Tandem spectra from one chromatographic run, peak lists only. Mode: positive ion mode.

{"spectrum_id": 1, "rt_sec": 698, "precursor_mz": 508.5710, "data": {"227.003": 999,"371.211": 657,"371.245": 552,"243.991": 466,"343.276": 457,"150.161": 447,"310.986": 438,"175.986": 428,"198.996": 428,"301.288": 400}}

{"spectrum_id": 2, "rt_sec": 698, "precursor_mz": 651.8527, "data": {"227.001": 999,"243.992": 229,"158.999": 220,"242.973": 216,"584.959": 176,"266.019": 167,"174.981": 148,"430.994": 131,"227.999": 129,"198.015": 121}}

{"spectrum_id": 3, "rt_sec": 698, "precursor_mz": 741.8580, "data": {"336.996": 999,"226.997": 901,"363.002": 592,"266.018": 573,"158.997": 530,"200.992": 527,"430.995": 371,"405.001": 273,"402.023": 234,"575.302": 195}}

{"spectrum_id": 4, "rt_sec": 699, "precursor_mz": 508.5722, "data": {"226.998": 999,"130.012": 370,"226.267": 365,"123.060": 331,"371.225": 326,"200.997": 297,"372.241": 292,"429.358": 281,"393.373": 275,"132.992": 258}}

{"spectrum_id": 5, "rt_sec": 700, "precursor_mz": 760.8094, "data": {"226.994": 999,"352.967": 501,"216.964": 376,"294.998": 332,"336.990": 307,"420.960": 282,"363.000": 257,"422.969": 213,"266.019": 200,"523.705": 200}}

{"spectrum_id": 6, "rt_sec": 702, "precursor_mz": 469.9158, "data": {"130.003": 999,"158.987": 402,"226.975": 258,"130.023": 227,"218.073": 199,"200.976": 192,"337.204": 192,"131.014": 189,"136.069": 189,"197.998": 182}}

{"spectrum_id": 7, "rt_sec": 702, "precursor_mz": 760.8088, "data": {"226.979": 999,"352.941": 330,"422.944": 325,"158.982": 305,"430.975": 302,"608.949": 268,"362.965": 237,"420.943": 215,"271.030": 161,"216.952": 144}}

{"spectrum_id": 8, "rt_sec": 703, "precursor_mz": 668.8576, "data": {"226.971": 999,"362.959": 818,"498.950": 539,"430.953": 500,"566.940": 447,"294.965": 247,"158.976": 221,"216.081": 160,"363.967": 156,"283.285": 150}}

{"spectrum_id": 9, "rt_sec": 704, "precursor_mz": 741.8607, "data": {"226.969": 999,"336.953": 748,"265.987": 512,"200.972": 380,"404.947": 368,"430.940": 317,"402.972": 281,"472.943": 251,"514.908": 188,"107.972": 185}}

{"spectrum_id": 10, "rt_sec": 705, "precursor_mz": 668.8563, "data": {"226.965": 999,"362.945": 857,"430.935": 290,"498.928": 263,"158.972": 260,"425.905": 118,"465.393": 111,"502.903": 110,"634.902": 105,"242.933": 98}}

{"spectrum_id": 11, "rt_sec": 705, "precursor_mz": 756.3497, "data": {"226.963": 999,"753.497": 491,"158.969": 370,"537.945": 350,"566.934": 313,"713.417": 310,"472.920": 293,"498.924": 246,"702.906": 235,"294.954": 209}}

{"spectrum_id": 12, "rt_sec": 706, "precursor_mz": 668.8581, "data": {"226.956": 999,"430.921": 705,"362.933": 595,"566.901": 242,"432.964": 170,"498.904": 166,"294.952": 124,"158.966": 116,"420.882": 107,"192.136": 98}}

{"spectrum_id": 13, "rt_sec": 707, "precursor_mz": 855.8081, "data": {"226.956": 999,"362.944": 389,"158.969": 334,"446.886": 320,"363.935": 282,"294.938": 238,"430.929": 233,"469.937": 233,"379.912": 208,"566.846": 183}}

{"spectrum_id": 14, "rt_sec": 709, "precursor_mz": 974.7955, "data": {"430.930": 999,"566.910": 834,"498.915": 564,"362.937": 503,"226.961": 330,"702.889": 324,"634.898": 303,"906.871": 177,"431.934": 147,"158.974": 141}}

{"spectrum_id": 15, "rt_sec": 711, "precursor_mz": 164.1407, "data": {"135.112": 999,"134.105": 665,"149.126": 355,"120.087": 349,"136.121": 112,"108.085": 98,"122.103": 95,"150.131": 89,"132.072": 86,"136.870": 84}}

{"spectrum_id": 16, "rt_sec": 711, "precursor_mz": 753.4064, "data": {"685.475": 999,"686.486": 900,"226.967": 406,"709.403": 260,"687.469": 247,"158.976": 190,"712.433": 183,"430.933": 175,"710.418": 167,"711.429": 146}}

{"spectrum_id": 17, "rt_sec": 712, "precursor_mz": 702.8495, "data": {"226.971": 999,"362.956": 306,"430.945": 181,"158.978": 174,"294.961": 158,"227.975": 49}}

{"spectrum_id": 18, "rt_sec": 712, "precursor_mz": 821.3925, "data": {"685.493": 999,"686.496": 717,"431.940": 165,"158.977": 163,"430.957": 159,"687.492": 142,"226.976": 134,"488.962": 106,"161.127": 103,"362.960": 100}}

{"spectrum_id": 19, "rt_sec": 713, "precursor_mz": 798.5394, "data": {"136.123": 999,"226.968": 262,"430.952": 172,"685.488": 165,"137.128": 109,"158.977": 101,"500.957": 86,"362.957": 85,"354.931": 79,"336.947": 66}}

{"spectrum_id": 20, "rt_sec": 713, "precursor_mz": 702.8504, "data": {"226.976": 999,"362.967": 262,"430.959": 217,"158.980": 173,"294.969": 117,"227.980": 47,"228.982": 44,"363.970": 39,"498.955": 31}}

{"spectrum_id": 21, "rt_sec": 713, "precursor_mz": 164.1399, "data": {"135.117": 999,"120.094": 323,"148.127": 319,"149.137": 319,"134.112": 290,"121.097": 231,"136.121": 216,"146.113": 198,"122.106": 156,"147.097": 150}}

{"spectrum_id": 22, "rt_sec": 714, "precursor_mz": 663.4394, "data": {"226.979": 999,"551.391": 873,"607.453": 785,"158.980": 512,"495.319": 503,"608.452": 257,"552.394": 230,"420.935": 212,"609.453": 206,"276.962": 198}}

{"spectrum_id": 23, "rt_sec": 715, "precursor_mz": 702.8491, "data": {"226.982": 999,"362.974": 248,"294.977": 157,"430.970": 144,"158.986": 140,"363.981": 56,"227.982": 40}}

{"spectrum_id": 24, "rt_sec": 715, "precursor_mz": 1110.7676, "data": {"226.982": 999,"702.957": 919,"566.953": 554,"770.961": 528,"498.963": 439,"838.942": 430,"906.943": 382,"430.973": 353,"266.009": 293,"872.918": 290}}

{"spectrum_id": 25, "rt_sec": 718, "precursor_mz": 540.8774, "data": {"200.988": 999,"130.009": 548,"226.993": 333,"158.992": 302,"198.015": 232,"275.185": 185,"107.986": 171,"408.179": 165,"121.081": 157,"243.981": 154}}

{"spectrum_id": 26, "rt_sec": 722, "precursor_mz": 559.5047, "data": {"226.970": 999,"366.920": 401,"216.937": 295,"228.978": 290,"200.965": 285,"305.169": 275,"217.949": 270,"218.939": 270,"287.223": 256,"406.925": 246}}

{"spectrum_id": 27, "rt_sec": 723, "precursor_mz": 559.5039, "data": {"226.961": 999,"158.966": 327,"362.939": 230,"294.936": 212,"135.061": 196,"221.116": 187,"253.000": 181,"501.306": 162,"200.961": 153,"270.318": 153}}

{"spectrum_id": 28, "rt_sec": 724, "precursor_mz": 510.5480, "data": {"508.595": 999,"258.282": 915,"282.319": 782,"492.572": 724,"493.572": 716,"286.319": 658,"239.123": 591,"135.015": 558,"304.958": 541,"508.412": 533}}

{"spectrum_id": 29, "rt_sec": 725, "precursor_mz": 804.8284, "data": {"226.958": 999,"362.939": 391,"498.919": 344,"430.928": 313,"702.878": 297,"158.972": 220,"566.907": 212,"294.949": 155,"502.931": 149,"228.966": 146}}

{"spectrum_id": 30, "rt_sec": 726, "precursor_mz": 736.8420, "data": {"226.965": 999,"430.939": 628,"362.950": 507,"498.938": 362,"566.918": 302,"158.975": 235,"227.977": 222,"363.957": 209,"634.901": 199,"500.926": 189}}

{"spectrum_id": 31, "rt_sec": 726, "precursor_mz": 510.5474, "data": {"508.605": 999,"283.334": 467,"282.340": 442,"254.298": 403,"238.967": 346,"158.969": 339,"169.007": 333,"129.999": 307,"492.581": 307,"366.452": 301}}

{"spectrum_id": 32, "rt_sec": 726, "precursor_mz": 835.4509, "data": {"430.937": 999,"226.965": 942,"362.949": 606,"767.525": 326,"498.927": 241,"566.917": 202,"294.958": 194,"158.972": 166,"768.530": 155,"634.914": 99}}

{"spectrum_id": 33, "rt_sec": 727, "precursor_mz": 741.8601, "data": {"433.259": 999,"226.965": 897,"265.974": 525,"362.941": 390,"336.946": 382,"401.952": 359,"430.940": 270,"472.942": 255,"200.964": 252,"404.940": 212}}

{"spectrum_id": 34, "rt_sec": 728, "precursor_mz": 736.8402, "data": {"226.971": 999,"430.950": 570,"362.958": 421,"498.947": 319,"634.927": 281,"363.957": 243,"158.978": 207,"431.952": 183,"430.993": 175,"566.949": 174}}

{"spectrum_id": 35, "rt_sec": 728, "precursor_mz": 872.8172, "data": {"226.973": 999,"430.951": 557,"362.960": 479,"498.946": 337,"294.972": 312,"702.914": 197,"634.933": 170,"401.970": 160,"158.980": 154,"465.006": 144}}

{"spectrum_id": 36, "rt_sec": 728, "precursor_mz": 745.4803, "data": {"433.269": 999,"434.270": 839,"336.961": 497,"226.973": 344,"313.301": 327,"265.985": 265,"430.957": 244,"362.964": 242,"200.964": 186,"404.956": 160}}

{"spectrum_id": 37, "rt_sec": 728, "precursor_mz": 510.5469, "data": {"492.593": 999,"282.336": 949,"265.985": 610,"405.245": 589,"285.131": 569,"268.324": 519,"283.346": 500,"147.014": 490,"287.345": 490,"508.593": 490}}

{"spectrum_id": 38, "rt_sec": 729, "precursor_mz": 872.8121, "data": {"226.977": 999,"430.960": 460,"362.972": 298,"702.954": 227,"770.958": 194,"626.924": 165,"294.982": 153,"469.972": 137,"513.264": 137,"821.586": 131}}

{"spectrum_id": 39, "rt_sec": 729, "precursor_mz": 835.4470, "data": {"430.965": 999,"362.969": 841,"226.978": 759,"767.570": 314,"498.965": 235,"566.966": 199,"158.981": 128,"294.972": 118,"767.652": 108,"363.988": 101}}

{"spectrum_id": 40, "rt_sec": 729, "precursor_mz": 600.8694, "data": {"226.979": 999,"362.969": 827,"430.965": 802,"158.983": 371,"294.974": 304,"363.980": 271,"498.962": 262,"228.986": 179,"107.980": 169,"566.955": 162}}

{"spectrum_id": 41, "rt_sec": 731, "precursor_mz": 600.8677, "data": {"226.986": 999,"362.981": 691,"430.980": 587,"158.987": 455,"498.977": 337,"566.973": 201,"200.990": 194,"227.992": 182,"294.991": 182,"431.976": 124}}

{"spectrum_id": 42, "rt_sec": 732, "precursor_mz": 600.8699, "data": {"226.992": 999,"362.992": 376,"430.993": 298,"158.991": 192,"227.993": 179,"498.989": 169,"228.996": 104,"263.005": 91,"363.987": 81,"464.217": 76}}

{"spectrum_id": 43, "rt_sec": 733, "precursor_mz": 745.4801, "data": {"433.309": 999,"313.331": 246,"226.992": 195,"200.992": 174,"120.988": 122,"404.991": 120,"434.315": 120,"336.986": 98,"362.980": 95,"267.021": 74}}

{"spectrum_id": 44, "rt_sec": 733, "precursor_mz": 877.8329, "data": {"226.991": 999,"158.992": 619,"362.990": 612,"472.986": 574,"498.983": 482,"470.011": 428,"538.007": 425,"266.015": 418,"404.984": 401,"838.980": 380}}

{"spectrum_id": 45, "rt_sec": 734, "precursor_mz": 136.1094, "data": {"121.107": 999,"120.098": 461,"134.117": 318,"106.082": 312,"108.097": 117,"118.086": 93,"105.077": 87,"133.104": 85,"104.065": 82,"94.080": 81}}

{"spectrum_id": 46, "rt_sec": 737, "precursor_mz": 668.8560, "data": {"226.974": 999,"362.964": 555,"430.954": 412,"498.946": 284,"566.937": 158,"158.981": 126,"634.948": 105,"294.972": 91,"295.970": 80,"281.960": 77}}

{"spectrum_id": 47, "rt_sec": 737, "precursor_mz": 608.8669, "data": {"336.959": 999,"226.974": 865,"265.989": 650,"200.971": 607,"362.965": 467,"271.010": 349,"404.959": 305,"266.989": 246,"294.953": 243,"158.975": 199}}

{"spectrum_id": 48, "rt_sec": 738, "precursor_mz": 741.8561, "data": {"433.273": 999,"226.972": 713,"265.990": 498,"362.965": 333,"158.978": 329,"336.964": 208,"227.979": 191,"291.182": 183,"434.281": 166,"401.978": 158}}

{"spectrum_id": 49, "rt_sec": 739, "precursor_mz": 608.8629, "data": {"336.955": 999,"200.966": 947,"447.939": 296,"362.957": 277,"226.965": 270,"335.001": 221,"158.969": 205,"129.998": 202,"498.932": 202,"543.332": 202}}

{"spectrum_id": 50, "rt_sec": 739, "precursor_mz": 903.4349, "data": {"430.945": 999,"498.936": 590,"362.950": 584,"226.967": 534,"767.534": 321,"566.929": 312,"768.533": 254,"158.977": 154,"770.906": 146,"227.976": 139}}

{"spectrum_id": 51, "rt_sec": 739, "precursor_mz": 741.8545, "data": {"433.265": 999,"226.967": 619,"265.981": 548,"336.952": 336,"404.937": 246,"200.965": 229,"362.952": 225,"430.944": 162,"401.965": 160,"158.976": 153}}

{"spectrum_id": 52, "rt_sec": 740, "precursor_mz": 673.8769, "data": {"226.961": 999,"265.972": 411,"336.940": 307,"200.962": 256,"243.958": 215,"430.955": 196,"404.930": 189,"437.907": 150,"129.994": 141,"294.958": 129}}

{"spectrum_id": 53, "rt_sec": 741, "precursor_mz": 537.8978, "data": {"200.965": 999,"129.995": 717,"158.967": 407,"226.963": 344,"265.972": 241,"106.957": 219,"310.936": 175,"366.919": 169,"266.928": 163,"90.983": 160}}

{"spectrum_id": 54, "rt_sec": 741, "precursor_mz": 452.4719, "data": {"158.973": 999,"237.124": 619,"361.991": 503,"387.140": 441,"325.176": 433,"228.244": 418,"390.318": 410,"386.204": 395,"200.215": 364,"380.403": 364}}

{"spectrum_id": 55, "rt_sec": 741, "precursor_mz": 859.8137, "data": {"226.960": 999,"362.942": 386,"158.971": 352,"522.628": 311,"702.873": 250,"249.083": 240,"856.799": 237,"265.975": 220,"586.897": 210,"522.177": 203}}

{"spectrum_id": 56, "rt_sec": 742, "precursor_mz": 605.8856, "data": {"265.966": 999,"226.956": 831,"200.955": 824,"336.930": 559,"197.979": 293,"158.964": 249,"469.140": 202,"488.858": 195,"198.995": 188,"129.988": 185}}

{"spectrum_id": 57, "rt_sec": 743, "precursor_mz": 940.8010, "data": {"226.951": 999,"362.928": 604,"430.918": 411,"498.900": 265,"838.839": 254,"158.964": 248,"294.943": 212,"634.871": 212,"675.049": 204,"770.869": 201}}

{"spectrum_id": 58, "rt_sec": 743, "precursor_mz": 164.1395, "data": {"135.104": 999,"134.095": 552,"120.082": 294,"148.114": 198,"149.120": 178,"106.063": 114,"150.118": 113,"118.070": 87,"136.107": 79,"108.079": 70}}

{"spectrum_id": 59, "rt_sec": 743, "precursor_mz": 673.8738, "data": {"265.965": 999,"226.950": 836,"158.965": 431,"336.927": 373,"362.924": 370,"200.953": 367,"268.933": 268,"404.910": 218,"430.913": 204,"227.985": 184}}

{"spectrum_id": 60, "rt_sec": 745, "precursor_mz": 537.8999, "data": {"200.956": 999,"158.962": 454,"226.952": 400,"129.988": 326,"535.330": 210,"109.099": 196,"265.144": 190,"265.968": 187,"535.381": 184,"266.962": 160}}

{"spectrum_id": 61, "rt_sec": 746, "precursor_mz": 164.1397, "data": {"135.105": 999,"134.094": 639,"148.113": 336,"120.082": 248,"164.142": 213,"136.110": 172,"119.069": 154,"132.071": 137,"121.049": 117,"137.118": 115}}

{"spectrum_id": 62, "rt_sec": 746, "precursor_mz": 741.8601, "data": {"226.953": 999,"433.232": 804,"336.926": 669,"265.967": 429,"242.932": 302,"401.937": 284,"266.966": 261,"404.915": 261,"200.952": 206,"294.938": 202}}

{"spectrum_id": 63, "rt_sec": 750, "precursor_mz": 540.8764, "data": {"200.951": 999,"129.986": 450,"158.966": 372,"265.957": 300,"336.935": 264,"106.077": 213,"243.947": 183,"270.982": 183,"280.344": 180,"510.361": 180}}

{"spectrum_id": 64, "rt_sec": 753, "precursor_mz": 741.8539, "data": {"265.962": 999,"226.949": 906,"433.234": 837,"200.952": 591,"362.928": 542,"404.915": 457,"401.934": 356,"336.928": 340,"430.921": 315,"129.991": 295}}

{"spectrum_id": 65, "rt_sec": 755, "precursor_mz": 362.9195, "data": {"158.964": 999,"230.061": 218,"90.975": 151,"226.951": 127,"228.947": 97,"305.207": 93,"231.069": 88,"242.054": 84,"314.046": 77,"361.271": 76}}

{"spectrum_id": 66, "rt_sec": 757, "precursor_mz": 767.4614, "data": {"226.952": 999,"362.926": 831,"430.914": 532,"498.899": 262,"158.961": 259,"294.940": 212,"566.885": 120,"702.868": 103,"363.931": 81,"437.201": 79}}

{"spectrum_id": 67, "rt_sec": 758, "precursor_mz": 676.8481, "data": {"226.953": 999,"336.923": 761,"401.935": 472,"265.967": 418,"472.894": 398,"158.964": 360,"404.916": 360,"294.940": 347,"430.912": 330,"498.904": 275}}

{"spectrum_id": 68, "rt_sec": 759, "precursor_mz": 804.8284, "data": {"226.953": 999,"430.908": 336,"362.928": 298,"566.890": 262,"158.964": 224,"294.936": 200,"770.859": 160,"702.854": 146,"498.897": 145,"634.875": 134}}

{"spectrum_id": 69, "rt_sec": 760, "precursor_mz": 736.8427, "data": {"226.952": 999,"430.913": 706,"702.865": 348,"362.926": 324,"498.896": 308,"566.891": 267,"158.965": 245,"634.875": 235,"703.871": 198,"294.934": 159}}

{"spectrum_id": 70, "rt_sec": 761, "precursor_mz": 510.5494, "data": {"282.321": 999,"129.988": 804,"197.974": 792,"320.969": 731,"178.993": 707,"281.181": 646,"285.029": 621,"286.320": 621,"241.269": 573,"288.311": 548}}

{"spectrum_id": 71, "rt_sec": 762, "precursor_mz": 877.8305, "data": {"226.950": 999,"472.904": 501,"362.925": 378,"430.911": 369,"404.920": 324,"540.882": 309,"363.928": 267,"158.968": 264,"336.928": 264,"566.870": 264}}

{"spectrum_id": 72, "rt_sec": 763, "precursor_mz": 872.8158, "data": {"226.953": 999,"362.926": 500,"430.910": 323,"634.880": 210,"227.956": 178,"498.902": 161,"566.885": 155,"294.940": 145,"838.838": 108,"158.966": 96}}

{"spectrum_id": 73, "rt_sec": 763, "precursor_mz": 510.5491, "data": {"226.948": 999,"238.954": 720,"492.553": 668,"254.282": 587,"286.310": 485,"283.306": 477,"238.904": 433,"298.920": 419,"227.961": 389,"309.100": 375}}

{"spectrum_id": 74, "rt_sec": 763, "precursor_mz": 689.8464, "data": {"226.953": 999,"158.962": 332,"430.916": 309,"420.881": 293,"566.899": 284,"362.924": 277,"294.936": 210,"282.955": 203,"619.519": 200,"336.944": 190}}

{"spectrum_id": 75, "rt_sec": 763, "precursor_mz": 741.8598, "data": {"226.951": 999,"336.924": 532,"265.960": 461,"362.924": 308,"404.917": 304,"158.966": 286,"433.236": 243,"437.193": 172,"174.936": 142,"379.901": 138}}

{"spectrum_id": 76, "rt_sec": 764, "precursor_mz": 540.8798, "data": {"200.952": 999,"129.987": 333,"158.965": 286,"226.952": 272,"270.977": 269,"266.974": 192,"200.996": 178,"439.231": 175,"505.316": 175,"243.944": 172}}

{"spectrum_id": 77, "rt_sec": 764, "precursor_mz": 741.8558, "data": {"226.950": 999,"265.961": 619,"336.928": 463,"404.918": 407,"434.231": 339,"430.916": 310,"401.930": 277,"364.912": 233,"222.148": 200,"247.207": 195}}

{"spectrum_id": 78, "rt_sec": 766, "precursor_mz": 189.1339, "data": {"134.096": 999,"173.110": 400,"156.075": 217,"158.103": 192,"149.122": 171,"150.121": 161,"159.115": 149,"117.060": 136,"172.098": 127,"189.134": 118}}

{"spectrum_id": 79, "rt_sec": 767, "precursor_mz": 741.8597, "data": {"226.951": 999,"265.961": 574,"158.966": 484,"200.953": 316,"404.916": 234,"362.921": 202,"401.922": 173,"430.911": 159,"540.882": 159,"313.272": 154}}

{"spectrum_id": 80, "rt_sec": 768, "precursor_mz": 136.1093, "data": {"121.089": 999,"120.081": 535,"136.111": 414,"106.064": 283,"134.096": 255,"119.073": 131,"122.091": 111,"103.056": 75,"124.074": 72,"91.051": 71}}

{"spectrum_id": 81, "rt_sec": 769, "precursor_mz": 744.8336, "data": {"362.926": 999,"336.930": 926,"226.953": 731,"472.909": 634,"265.963": 570,"430.913": 502,"158.967": 492,"540.897": 492,"469.920": 482,"634.882": 429}}

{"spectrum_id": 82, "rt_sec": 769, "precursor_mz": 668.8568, "data": {"226.952": 999,"362.926": 486,"430.912": 360,"566.891": 265,"158.964": 262,"634.877": 207,"227.954": 115,"294.938": 109,"432.951": 97,"635.877": 97}}

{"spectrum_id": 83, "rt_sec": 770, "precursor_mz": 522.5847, "data": {"158.965": 999,"362.927": 808,"226.952": 654,"230.967": 627,"319.189": 599,"140.964": 581,"403.205": 563,"266.114": 527,"369.164": 508,"265.971": 490}}

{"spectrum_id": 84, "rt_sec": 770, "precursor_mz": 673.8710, "data": {"226.953": 999,"265.961": 832,"200.953": 681,"242.926": 264,"430.924": 233,"266.958": 213,"362.926": 201,"336.931": 185,"197.972": 176,"141.016": 173}}

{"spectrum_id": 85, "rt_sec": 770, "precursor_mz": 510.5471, "data": {"492.560": 999,"286.297": 740,"226.971": 717,"322.126": 670,"287.325": 635,"282.314": 623,"254.289": 611,"409.065": 611,"200.948": 599,"238.913": 576}}

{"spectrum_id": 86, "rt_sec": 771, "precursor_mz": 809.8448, "data": {"226.951": 999,"150.127": 437,"401.941": 387,"469.928": 375,"242.926": 349,"404.918": 293,"336.932": 270,"265.961": 261,"158.965": 243,"540.910": 240}}

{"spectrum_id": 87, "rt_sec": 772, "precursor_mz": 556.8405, "data": {"226.951": 999,"216.921": 527,"362.926": 382,"200.955": 284,"336.923": 274,"366.901": 240,"407.244": 228,"273.200": 216,"159.962": 210,"385.246": 200}}

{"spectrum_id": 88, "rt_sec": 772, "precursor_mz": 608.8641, "data": {"336.931": 999,"226.950": 420,"337.928": 417,"265.962": 359,"242.925": 352,"294.936": 345,"200.949": 318,"447.900": 315,"607.352": 234,"401.967": 196}}

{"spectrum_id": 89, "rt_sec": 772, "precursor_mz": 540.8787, "data": {"200.953": 999,"226.951": 431,"362.926": 212,"135.005": 182,"244.934": 178,"270.975": 148,"130.994": 138,"238.957": 131,"242.920": 129,"271.052": 127}}

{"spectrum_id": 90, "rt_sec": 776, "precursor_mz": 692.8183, "data": {"226.951": 999,"352.906": 286,"158.963": 279,"218.922": 234,"420.881": 226,"200.954": 210,"362.921": 202,"294.940": 191,"430.919": 180,"421.099": 168}}

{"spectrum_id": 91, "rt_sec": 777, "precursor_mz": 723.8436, "data": {"226.951": 999,"608.903": 262,"362.925": 251,"158.959": 247,"430.922": 240,"540.884": 199,"685.413": 180,"685.460": 147,"266.969": 145,"537.936": 141}}

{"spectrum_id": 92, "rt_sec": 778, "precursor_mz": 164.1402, "data": {"135.103": 999,"134.096": 900,"149.119": 734,"148.114": 425,"164.143": 259,"121.089": 233,"120.082": 202,"136.106": 172,"117.058": 128,"130.062": 124}}

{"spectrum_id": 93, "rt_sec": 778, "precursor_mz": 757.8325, "data": {"226.951": 999,"362.927": 661,"556.865": 391,"420.885": 314,"430.907": 311,"333.968": 274,"744.863": 264,"401.932": 224,"635.882": 220,"265.961": 214}}

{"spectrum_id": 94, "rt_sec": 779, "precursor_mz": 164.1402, "data": {"135.103": 999,"134.096": 982,"148.111": 509,"120.080": 223,"149.119": 202,"146.097": 200,"121.087": 196,"136.105": 179,"108.076": 144,"137.109": 134}}

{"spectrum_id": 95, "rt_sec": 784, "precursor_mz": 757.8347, "data": {"226.949": 999,"430.917": 571,"362.931": 344,"158.964": 254,"702.854": 252,"488.874": 244,"472.895": 242,"352.895": 239,"469.928": 224,"498.903": 224}}

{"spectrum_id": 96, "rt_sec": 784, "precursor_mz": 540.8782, "data": {"200.953": 999,"226.952": 369,"129.985": 244,"106.952": 200,"158.969": 149,"202.039": 134,"502.263": 132,"197.083": 125,"202.988": 123,"177.016": 121}}

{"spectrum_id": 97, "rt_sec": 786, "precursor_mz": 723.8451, "data": {"226.952": 999,"430.915": 743,"158.965": 576,"608.882": 337,"676.857": 320,"404.910": 287,"702.846": 279,"336.929": 247,"498.903": 214,"448.908": 193}}

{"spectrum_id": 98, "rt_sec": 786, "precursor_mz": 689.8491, "data": {"226.952": 999,"430.913": 323,"472.910": 219,"200.951": 211,"158.965": 191,"540.887": 189,"362.931": 181,"352.899": 146,"420.886": 142,"498.909": 125}}

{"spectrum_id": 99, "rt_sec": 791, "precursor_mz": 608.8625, "data": {"200.951": 999,"226.951": 396,"158.962": 294,"242.926": 192,"336.925": 169,"243.934": 118,"244.918": 90,"129.986": 78,"134.998": 76,"294.936": 67}}

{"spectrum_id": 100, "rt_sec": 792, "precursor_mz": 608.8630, "data": {"200.951": 999,"226.952": 259,"158.963": 176,"242.930": 164,"336.927": 162,"362.928": 75,"294.931": 71,"311.940": 60,"446.907": 59,"202.960": 53}}

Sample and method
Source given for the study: Scleractinia
MS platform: maXis
Preparation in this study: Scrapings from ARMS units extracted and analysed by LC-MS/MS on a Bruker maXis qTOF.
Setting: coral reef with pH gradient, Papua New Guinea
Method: maXis qTOF LC-MS
Material: ARMS unit scrapings
Study: Papua New Guinea pH gradient ARMS
Keywords: marine, coral, ARMS
MassIVE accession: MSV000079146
